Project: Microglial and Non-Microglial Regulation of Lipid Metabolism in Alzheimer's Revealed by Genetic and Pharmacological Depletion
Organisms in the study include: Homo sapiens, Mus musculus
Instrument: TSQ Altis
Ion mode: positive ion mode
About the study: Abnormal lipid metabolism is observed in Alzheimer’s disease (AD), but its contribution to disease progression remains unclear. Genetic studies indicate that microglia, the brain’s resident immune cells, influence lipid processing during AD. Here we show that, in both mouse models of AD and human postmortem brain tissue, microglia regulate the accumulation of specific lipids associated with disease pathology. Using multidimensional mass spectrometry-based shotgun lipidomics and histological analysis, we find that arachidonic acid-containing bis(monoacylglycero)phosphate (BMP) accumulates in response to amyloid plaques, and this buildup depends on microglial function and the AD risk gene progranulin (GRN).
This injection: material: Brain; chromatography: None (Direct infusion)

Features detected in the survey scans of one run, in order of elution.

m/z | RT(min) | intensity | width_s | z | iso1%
886.1 | 0.94 | 3.5e5 | 3 | - | -
887.5 | 0.95 | 4.4e5 | 263 | - | -
938.9 | 0.95 | 4.3e5 | 248 | - | -
865.5 | 0.95 | 4.2e5 | 249 | - | -
511.8 | 0.95 | 4.2e5 | 6 | - | -
875.5 | 0.95 | 3.8e5 | 249 | - | -
718.0 | 0.95 | 4.3e5 | 3 | - | -
929.0 | 0.95 | 4.1e5 | 6 | - | -
764.8 | 0.95 | 3.9e5 | 4 | - | -
984.4 | 0.95 | 3.9e5 | 280 | - | -
900.3 | 0.95 | 3.8e5 | 246 | - | -
964.2 | 0.95 | 3.8e5 | 254 | - | -
611.7 | 0.95 | 3.8e5 | 255 | - | -
956.1 | 0.95 | 3.4e5 | 251 | - | -
714.0 | 0.96 | 3.9e5 | 250 | - | -
908.7 | 0.96 | 3.8e5 | 262 | - | -
994.7 | 0.96 | 3.5e5 | 260 | - | -
924.3 | 0.96 | 3.5e5 | 5 | - | -
933.7 | 0.96 | 3.3e5 | 260 | - | -
974.7 | 0.97 | 4.3e5 | 249 | - | -
997.7 | 0.97 | 4.1e5 | 261 | - | -
851.1 | 0.97 | 4.0e5 | 246 | - | -
953.0 | 0.97 | 3.9e5 | 254 | - | -
986.2 | 0.97 | 3.7e5 | 4 | - | -
879.3 | 0.97 | 3.7e5 | 255 | - | -
864.5 | 0.98 | 4.4e5 | 269 | - | -
856.2 | 0.98 | 4.4e5 | 244 | - | -
913.0 | 0.98 | 4.3e5 | 4 | - | -
861.5 | 0.98 | 4.2e5 | 319 | - | -
973.5 | 0.98 | 4.0e5 | 255 | - | -
960.1 | 0.98 | 3.9e5 | 245 | 1 | 95
995.1 | 0.98 | 3.7e5 | 263 | - | -
952.1 | 0.98 | 3.5e5 | 4 | - | -
859.4 | 0.98 | 3.4e5 | 250 | - | -
958.3 | 0.98 | 3.4e5 | 245 | - | -
708.3 | 0.99 | 4.5e5 | 246 | - | -
785.9 | 0.99 | 4.4e5 | 4 | - | -
987.8 | 0.99 | 4.0e5 | 246 | - | -
875.9 | 0.99 | 3.9e5 | 254 | - | -
982.6 | 0.99 | 3.5e5 | 247 | - | -
924.0 | 0.99 | 3.3e5 | 246 | - | -
885.6 | 1.00 | 4.3e5 | 259 | - | -
608.9 | 1.00 | 4.3e5 | 246 | - | -
883.9 | 1.00 | 4.3e5 | 245 | - | -
690.9 | 1.00 | 4.1e5 | 244 | - | -
959.8 | 1.00 | 4.0e5 | 255 | 1 | 94
992.2 | 1.00 | 4.0e5 | 251 | - | -
826.1 | 1.00 | 4.0e5 | 277 | - | -
993.7 | 1.00 | 3.8e5 | 262 | - | -
983.1 | 1.00 | 3.8e5 | 245 | - | -
622.1 | 1.00 | 3.8e5 | 8 | - | -
620.7 | 1.00 | 3.8e5 | 246 | - | -
858.9 | 1.00 | 3.4e5 | 249 | - | -
985.0 | 1.00 | 3.3e5 | 247 | - | -
890.0 | 1.00 | 4.6e5 | 245 | 1 | 88
674.0 | 1.00 | 4.6e5 | 258 | - | -
732.6 | 1.00 | 4.5e5 | 248 | - | -
710.2 | 1.00 | 4.4e5 | 253 | - | -
866.5 | 1.00 | 4.4e5 | 260 | - | -
957.7 | 1.00 | 4.3e5 | 271 | 1 | 94
919.4 | 1.00 | 4.0e5 | 248 | - | -
646.0 | 1.00 | 3.9e5 | 247 | - | -
690.0 | 1.00 | 3.9e5 | 258 | - | -
917.9 | 1.00 | 3.7e5 | 251 | - | -
863.1 | 1.00 | 3.5e5 | 271 | - | -
843.9 | 5.03 | 4.0e5 | 249 | - | -
980.0 | 5.03 | 3.1e5 | 243 | - | -
728.1 | 5.04 | 3.8e5 | 249 | - | -
959.2 | 5.04 | 3.0e5 | 249 | - | -
648.9 | 5.06 | 4.4e5 | 10 | - | -
830.7 | 5.06 | 4.0e5 | 253 | - | -
751.3 | 5.06 | 4.0e5 | 264 | - | -
716.5 | 5.06 | 3.8e5 | 15 | - | -
823.2 | 5.06 | 3.5e5 | 8 | - | -
862.5 | 5.06 | 3.5e5 | 51 | - | -
867.9 | 5.06 | 3.4e5 | 251 | - | -
895.0 | 5.06 | 3.1e5 | 246 | - | -
950.7 | 5.06 | 2.7e5 | 252 | - | -
858.0 | 5.06 | 1.9e5 | 6 | - | -
963.0 | 5.07 | 3.0e5 | 6 | - | -
719.7 | 5.08 | 3.6e5 | 10 | - | -
886.9 | 5.10 | 3.6e5 | 14 | - | -
842.4 | 5.10 | 3.4e5 | 6 | - | -
807.0 | 5.10 | 3.3e5 | 6 | - | -
949.9 | 5.10 | 3.2e5 | 247 | - | -
847.1 | 5.10 | 2.9e5 | 20 | - | -
994.7 | 5.10 | 2.7e5 | 10 | - | -
609.2 | 5.11 | 4.2e5 | 26 | - | -
912.2 | 5.11 | 4.1e5 | 251 | - | -
616.6 | 5.11 | 3.9e5 | 13 | - | -
868.5 | 5.11 | 3.8e5 | 277 | - | -
719.1 | 5.11 | 3.6e5 | 6 | - | -
715.8 | 5.11 | 3.3e5 | 6 | - | -
886.1 | 5.11 | 3.0e5 | 7 | - | -
921.9 | 5.11 | 2.7e5 | 15 | - | -
628.7 | 5.12 | 4.2e5 | 9 | - | -
906.6 | 5.12 | 4.0e5 | 259 | - | -
901.0 | 5.12 | 3.5e5 | 14 | - | -
726.0 | 5.12 | 3.1e5 | 4 | - | -
846.0 | 5.12 | 2.9e5 | 10 | - | -
732.8 | 5.12 | 2.8e5 | 4 | - | -
856.1 | 5.12 | 2.7e5 | 7 | - | -
980.4 | 5.12 | 2.7e5 | 6 | - | -
853.7 | 5.14 | 4.4e5 | 15 | - | -
852.9 | 5.14 | 4.1e5 | 15 | - | -
658.8 | 5.14 | 4.0e5 | 12 | - | -
718.7 | 5.14 | 3.8e5 | 42 | - | -
622.0 | 5.14 | 3.5e5 | 7 | - | -
857.1 | 5.14 | 3.4e5 | 6 | - | -
750.0 | 5.15 | 3.5e5 | 5 | - | -
882.3 | 5.15 | 3.4e5 | 10 | - | -
889.8 | 5.15 | 3.4e5 | 6 | - | -
675.0 | 5.16 | 3.9e5 | 7 | - | -
690.8 | 5.16 | 3.8e5 | 8 | - | -
998.0 | 5.16 | 3.2e5 | 5 | - | -
898.3 | 5.16 | 3.2e5 | 7 | - | -
942.0 | 5.16 | 2.7e5 | 10 | - | -
977.3 | 5.18 | 3.9e5 | 15 | - | -
835.3 | 5.18 | 3.7e5 | 6 | - | -
609.6 | 5.18 | 3.6e5 | 12 | - | -
744.9 | 5.18 | 3.5e5 | 9 | - | -
604.0 | 5.18 | 3.4e5 | 6 | - | -
701.8 | 5.18 | 3.4e5 | 8 | - | -
619.5 | 5.19 | 4.4e5 | 25 | - | -
605.8 | 5.19 | 4.3e5 | 6 | - | -
954.0 | 5.19 | 3.9e5 | 267 | - | -
822.0 | 5.19 | 3.7e5 | 8 | - | -
996.2 | 5.19 | 2.9e5 | 14 | - | -
971.1 | 5.19 | 2.9e5 | 6 | - | -
723.7 | 5.20 | 4.3e5 | 6 | - | -
653.1 | 5.20 | 4.0e5 | 9 | - | -
937.0 | 5.20 | 3.8e5 | 14 | 1 | 88
665.0 | 5.20 | 3.5e5 | 15 | - | -
919.0 | 5.20 | 2.6e5 | 10 | - | -
699.0 | 5.22 | 4.3e5 | 14 | - | -
874.0 | 5.22 | 3.6e5 | 10 | - | -
828.1 | 5.22 | 3.5e5 | 6 | - | -
951.0 | 5.22 | 3.0e5 | 14 | - | -
998.4 | 5.22 | 2.9e5 | 8 | - | -
987.3 | 5.23 | 3.1e5 | 16 | - | -
923.9 | 5.23 | 3.1e5 | 10 | - | -
978.4 | 5.23 | 2.5e5 | 13 | - | -
670.7 | 5.24 | 4.4e5 | 11 | - | -
961.6 | 5.24 | 4.1e5 | 6 | - | -
928.9 | 5.24 | 3.8e5 | 14 | - | -
956.4 | 5.24 | 3.3e5 | 14 | - | -
963.1 | 5.24 | 3.3e5 | 11 | - | -
972.9 | 5.24 | 3.3e5 | 23 | - | -
955.6 | 5.24 | 3.0e5 | 22 | - | -
612.8 | 5.24 | 2.7e5 | 10 | - | -
964.8 | 5.26 | 3.6e5 | 267 | - | -
996.4 | 5.26 | 3.6e5 | 15 | - | -
992.8 | 5.26 | 3.5e5 | 261 | - | -
670.0 | 5.27 | 3.7e5 | 7 | - | -
917.3 | 5.27 | 3.5e5 | 19 | - | -
970.6 | 5.27 | 3.5e5 | 7 | - | -
863.8 | 5.27 | 3.2e5 | 12 | - | -
969.2 | 5.27 | 3.2e5 | 16 | - | -
940.2 | 5.27 | 2.9e5 | 7 | - | -
944.2 | 5.27 | 2.6e5 | 6 | - | -
779.3 | 5.28 | 4.2e5 | 9 | - | -
994.4 | 5.28 | 3.4e5 | 13 | - | -
864.2 | 5.28 | 3.4e5 | 13 | - | -
957.5 | 5.28 | 3.2e5 | 10 | - | -
824.0 | 5.28 | 2.9e5 | 6 | - | -
856.0 | 5.30 | 3.4e5 | 9 | - | -
977.9 | 5.31 | 4.4e5 | 25 | - | -
878.3 | 5.31 | 4.1e5 | 13 | - | -
716.0 | 5.31 | 3.6e5 | 9 | - | -
986.7 | 5.31 | 3.5e5 | 10 | 1 | 95
955.1 | 5.31 | 3.5e5 | 22 | - | -
678.2 | 5.31 | 3.3e5 | 8 | - | -
867.0 | 5.32 | 3.8e5 | 10 | - | -
665.4 | 5.32 | 3.7e5 | 32 | - | -
949.2 | 5.32 | 3.3e5 | 9 | - | -
716.8 | 5.32 | 3.3e5 | 5 | - | -
873.0 | 5.32 | 3.3e5 | 6 | - | -
691.3 | 5.34 | 4.2e5 | 6 | - | -
621.5 | 5.34 | 4.2e5 | 26 | - | -
863.5 | 5.34 | 3.5e5 | 10 | - | -
877.1 | 5.34 | 3.4e5 | 11 | - | -
889.8 | 5.34 | 3.4e5 | 30 | - | -
969.0 | 5.34 | 3.4e5 | 18 | - | -
875.6 | 5.34 | 3.3e5 | 15 | - | -
976.3 | 5.34 | 3.2e5 | 18 | - | -
959.6 | 5.34 | 3.1e5 | 28 | - | -
624.6 | 5.35 | 4.6e5 | 5 | - | -
658.7 | 5.35 | 3.8e5 | 6 | - | -
718.0 | 5.35 | 3.8e5 | 25 | - | -
649.5 | 5.35 | 3.7e5 | 6 | - | -
887.6 | 5.35 | 3.7e5 | 36 | - | -
967.3 | 5.35 | 3.6e5 | 17 | - | -
927.9 | 5.35 | 3.5e5 | 17 | - | -
989.0 | 5.35 | 3.5e5 | 14 | - | -
622.4 | 5.35 | 3.4e5 | 21 | - | -
924.5 | 5.35 | 3.4e5 | 266 | - | -
898.3 | 5.36 | 4.4e5 | 10 | 1 | 79
822.9 | 5.36 | 4.2e5 | 16 | - | -
869.7 | 5.36 | 4.2e5 | 61 | - | -
896.7 | 5.36 | 4.1e5 | 4 | - | -
845.2 | 5.36 | 3.9e5 | 20 | - | -
833.2 | 5.36 | 3.7e5 | 6 | - | -
626.7 | 5.36 | 3.3e5 | 15 | - | -
622.9 | 5.36 | 2.8e5 | 5 | - | -
635.9 | 5.38 | 4.3e5 | 274 | - | -
733.2 | 5.38 | 4.2e5 | 30 | - | -
744.2 | 5.38 | 4.0e5 | 6 | - | -
688.6 | 5.38 | 4.0e5 | 22 | - | -
658.0 | 5.38 | 3.8e5 | 13 | - | -
702.2 | 5.38 | 3.6e5 | 10 | - | -
801.1 | 5.38 | 3.4e5 | 7 | - | -
997.1 | 5.38 | 3.2e5 | 20 | 1 | 98
851.8 | 5.38 | 2.7e5 | 6 | - | -
975.1 | 5.39 | 3.7e5 | 18 | - | -
703.9 | 5.39 | 3.5e5 | 6 | - | -
942.9 | 5.39 | 3.1e5 | 15 | - | -
810.9 | 5.39 | 3.1e5 | 4 | - | -
926.3 | 5.39 | 2.9e5 | 7 | - | -
894.0 | 5.39 | 2.9e5 | 16 | - | -
960.1 | 5.39 | 2.3e5 | 7 | - | -
952.3 | 5.40 | 4.1e5 | 10 | - | -
714.0 | 5.40 | 4.0e5 | 18 | - | -
888.2 | 5.40 | 3.7e5 | 10 | - | -
875.2 | 5.40 | 3.5e5 | 10 | - | -
610.0 | 5.40 | 3.3e5 | 12 | - | -
874.5 | 5.42 | 4.6e5 | 268 | - | -
822.1 | 5.42 | 3.7e5 | 10 | - | -
699.0 | 5.42 | 3.6e5 | 8 | - | -
690.8 | 5.42 | 3.6e5 | 8 | - | -
644.1 | 5.42 | 3.2e5 | 9 | - | -
844.2 | 5.42 | 3.0e5 | 6 | - | -
993.3 | 5.42 | 3.0e5 | 19 | - | -
922.2 | 5.42 | 2.5e5 | 7 | - | -
653.2 | 5.43 | 4.5e5 | 13 | - | -
881.6 | 5.43 | 4.2e5 | 324 | - | -
898.7 | 5.44 | 4.4e5 | 47 | - | -
853.8 | 5.44 | 4.4e5 | 14 | - | -
825.2 | 5.44 | 3.7e5 | 22 | - | -
940.4 | 5.44 | 3.4e5 | 7 | - | -
976.6 | 5.44 | 3.4e5 | 44 | - | -
927.2 | 5.44 | 2.7e5 | 10 | - | -
865.4 | 5.46 | 3.9e5 | 43 | - | -
938.0 | 5.46 | 3.3e5 | 10 | - | -
933.5 | 5.46 | 3.1e5 | 18 | - | -
992.3 | 5.46 | 3.1e5 | 18 | - | -
666.6 | 5.47 | 4.5e5 | 25 | - | -
687.8 | 5.47 | 4.2e5 | 12 | - | -
827.6 | 5.47 | 4.0e5 | 11 | - | -
647.7 | 5.48 | 4.2e5 | 5 | - | -
624.7 | 5.48 | 3.4e5 | 5 | - | -
965.8 | 5.48 | 3.1e5 | 14 | - | -
620.1 | 5.48 | 2.6e5 | 17 | - | -
832.0 | 5.48 | 2.4e5 | 5 | - | -
939.8 | 5.50 | 4.4e5 | 29 | - | -
652.5 | 5.50 | 4.4e5 | 6 | - | -
730.9 | 5.50 | 4.2e5 | 14 | - | -
913.8 | 5.50 | 4.1e5 | 11 | - | -
888.7 | 5.50 | 3.7e5 | 14 | - | -
708.8 | 5.50 | 3.2e5 | 7 | - | -
919.1 | 5.50 | 2.5e5 | 7 | - | -
940.9 | 5.51 | 4.3e5 | 35 | 1 | 75
847.6 | 5.51 | 4.2e5 | 13 | - | -
855.0 | 5.51 | 4.1e5 | 13 | - | -
990.6 | 5.51 | 3.7e5 | 14 | - | -
824.9 | 5.51 | 3.7e5 | 31 | - | -
650.1 | 5.51 | 3.4e5 | 8 | - | -
983.1 | 5.51 | 3.3e5 | 32 | - | -
668.0 | 5.51 | 3.2e5 | 11 | - | -
837.3 | 5.51 | 3.1e5 | 5 | - | -
900.0 | 5.51 | 3.1e5 | 12 | - | -
945.0 | 5.52 | 4.3e5 | 6 | - | -
654.8 | 5.52 | 4.2e5 | 31 | - | -
898.2 | 5.52 | 4.0e5 | 8 | - | -
924.5 | 5.52 | 3.7e5 | 5 | - | -
979.4 | 5.52 | 3.5e5 | 16 | - | -
964.4 | 5.52 | 3.2e5 | 26 | - | -
864.3 | 5.54 | 3.5e5 | 6 | - | -
951.1 | 5.54 | 3.0e5 | 9 | - | -
862.0 | 5.55 | 3.6e5 | 19 | - | -
832.9 | 5.55 | 3.5e5 | 6 | - | -
918.6 | 5.55 | 3.4e5 | 18 | - | -
893.1 | 5.55 | 3.4e5 | 4 | - | -
643.1 | 5.55 | 3.2e5 | 7 | - | -
686.3 | 5.55 | 3.1e5 | 13 | - | -
719.9 | 5.55 | 2.8e5 | 10 | - | -
882.3 | 5.56 | 4.4e5 | 51 | - | -
639.7 | 5.56 | 3.9e5 | 8 | - | -
962.3 | 5.56 | 3.6e5 | 13 | - | -
610.2 | 5.56 | 3.5e5 | 53 | - | -
726.9 | 5.56 | 3.5e5 | 7 | - | -
905.8 | 5.56 | 3.0e5 | 31 | - | -
998.9 | 5.56 | 2.9e5 | 5 | - | -
619.2 | 5.58 | 4.1e5 | 14 | - | -
707.9 | 5.58 | 3.3e5 | 14 | - | -
892.2 | 5.58 | 3.2e5 | 6 | - | -
990.0 | 5.58 | 3.1e5 | 34 | - | -
691.0 | 5.59 | 4.5e5 | 28 | - | -
875.6 | 5.59 | 4.0e5 | 19 | - | -
967.2 | 5.59 | 3.7e5 | 14 | - | -
942.4 | 5.59 | 3.7e5 | 22 | - | -
972.4 | 5.59 | 3.5e5 | 24 | - | -
665.8 | 5.59 | 3.3e5 | 36 | - | -
915.9 | 5.60 | 4.1e5 | 14 | - | -
663.8 | 5.60 | 3.9e5 | 23 | - | -
602.1 | 5.60 | 3.7e5 | 6 | - | -
980.2 | 5.60 | 3.2e5 | 11 | - | -
896.0 | 5.60 | 3.2e5 | 6 | - | -
607.0 | 5.60 | 3.1e5 | 7 | - | -
612.7 | 5.60 | 2.5e5 | 7 | - | -
634.3 | 5.62 | 4.5e5 | 13 | - | -
857.3 | 5.62 | 4.1e5 | 14 | - | -
904.1 | 5.62 | 4.0e5 | 14 | - | -
869.1 | 5.62 | 3.7e5 | 12 | - | -
909.3 | 5.62 | 3.6e5 | 9 | - | -
870.1 | 5.62 | 3.5e5 | 9 | - | -
982.4 | 5.63 | 4.0e5 | 41 | - | -
881.9 | 5.63 | 3.5e5 | 16 | - | -
877.6 | 5.63 | 3.4e5 | 34 | - | -
831.1 | 5.63 | 3.0e5 | 12 | - | -
709.5 | 5.64 | 4.4e5 | 39 | - | -
852.4 | 5.64 | 4.3e5 | 49 | - | -
626.8 | 5.64 | 4.0e5 | 9 | - | -
870.9 | 5.64 | 3.9e5 | 38 | - | -
886.6 | 5.64 | 3.7e5 | 37 | - | -
978.4 | 5.64 | 3.4e5 | 30 | - | -
670.0 | 5.64 | 3.3e5 | 5 | - | -
994.5 | 5.64 | 3.3e5 | 26 | - | -
665.0 | 5.64 | 3.1e5 | 13 | - | -
863.7 | 5.64 | 2.8e5 | 6 | - | -
762.8 | 5.66 | 4.5e5 | 9 | - | -
952.5 | 5.66 | 4.5e5 | 10 | - | -
820.0 | 5.66 | 3.9e5 | 9 | - | -
877.2 | 5.66 | 3.6e5 | 8 | - | -
908.6 | 5.66 | 3.5e5 | 18 | - | -
733.2 | 5.66 | 3.3e5 | 4 | - | -
975.5 | 5.66 | 2.8e5 | 18 | - | -
925.1 | 5.66 | 2.4e5 | 7 | - | -
672.4 | 5.67 | 4.3e5 | 8 | - | -
666.3 | 5.67 | 4.1e5 | 14 | - | -
876.8 | 5.67 | 3.9e5 | 26 | - | -
977.1 | 5.67 | 3.1e5 | 17 | - | -
891.0 | 5.67 | 3.0e5 | 5 | - | -
638.7 | 5.68 | 4.6e5 | 7 | - | -
904.9 | 5.68 | 4.5e5 | 10 | - | -
923.3 | 5.68 | 4.2e5 | 41 | - | -
677.8 | 5.68 | 3.9e5 | 8 | - | -
981.6 | 5.68 | 3.6e5 | 22 | - | -
943.2 | 5.68 | 2.9e5 | 6 | - | -
608.7 | 5.68 | 2.9e5 | 11 | - | -
992.0 | 5.68 | 2.5e5 | 7 | - | -
629.9 | 5.70 | 4.5e5 | 4 | - | -
866.3 | 5.70 | 4.1e5 | 19 | - | -
955.4 | 5.70 | 3.7e5 | 38 | - | -
605.7 | 5.70 | 3.6e5 | 6 | - | -
917.0 | 5.70 | 3.5e5 | 21 | - | -
907.0 | 5.70 | 3.4e5 | 19 | - | -
888.2 | 5.70 | 3.4e5 | 13 | - | -
880.0 | 5.70 | 3.3e5 | 9 | - | -
843.9 | 5.70 | 3.1e5 | 9 | - | -
678.2 | 5.70 | 2.5e5 | 6 | - | -
857.7 | 5.71 | 4.4e5 | 55 | - | -
939.2 | 5.71 | 3.3e5 | 26 | - | -
986.9 | 5.71 | 3.2e5 | 30 | - | -
919.1 | 5.71 | 2.3e5 | 6 | - | -
744.2 | 5.72 | 4.2e5 | 7 | - | -
891.5 | 5.72 | 4.2e5 | 45 | - | -
968.4 | 5.72 | 4.0e5 | 52 | - | -
916.5 | 5.72 | 3.8e5 | 38 | - | -
894.7 | 5.72 | 3.7e5 | 9 | - | -
965.3 | 5.72 | 3.6e5 | 44 | - | -
659.9 | 5.72 | 3.6e5 | 13 | - | -
728.0 | 5.72 | 3.4e5 | 15 | - | -
955.8 | 5.72 | 2.9e5 | 12 | - | -
708.9 | 5.74 | 4.5e5 | 13 | - | -
870.5 | 5.74 | 4.2e5 | 13 | - | -
683.8 | 5.74 | 4.1e5 | 5 | - | -
952.5 | 5.74 | 3.9e5 | 17 | 1 | 78
716.1 | 5.74 | 3.3e5 | 20 | - | -
728.9 | 5.74 | 3.3e5 | 8 | - | -
639.7 | 5.75 | 4.5e5 | 10 | - | -
745.6 | 5.75 | 4.4e5 | 24 | - | -
868.6 | 5.75 | 3.7e5 | 42 | - | -
609.5 | 5.75 | 3.7e5 | 19 | - | -
884.9 | 5.75 | 3.2e5 | 14 | - | -
826.0 | 5.75 | 3.1e5 | 7 | - | -
995.8 | 5.75 | 3.1e5 | 22 | - | -
874.2 | 5.76 | 4.0e5 | 13 | - | -
900.3 | 5.76 | 3.7e5 | 26 | - | -
957.5 | 5.76 | 3.5e5 | 20 | - | -
869.4 | 5.76 | 3.5e5 | 13 | - | -
934.0 | 5.76 | 3.2e5 | 45 | - | -
960.6 | 5.76 | 3.1e5 | 23 | - | -
982.6 | 5.76 | 3.1e5 | 26 | - | -
993.2 | 5.76 | 2.8e5 | 11 | - | -
725.9 | 5.78 | 4.4e5 | 16 | - | -
901.9 | 5.78 | 4.1e5 | 40 | - | -
938.1 | 5.78 | 4.1e5 | 32 | - | -
906.4 | 5.78 | 4.1e5 | 14 | - | -
690.4 | 5.78 | 3.7e5 | 36 | - | -
991.7 | 5.78 | 3.6e5 | 18 | - | -
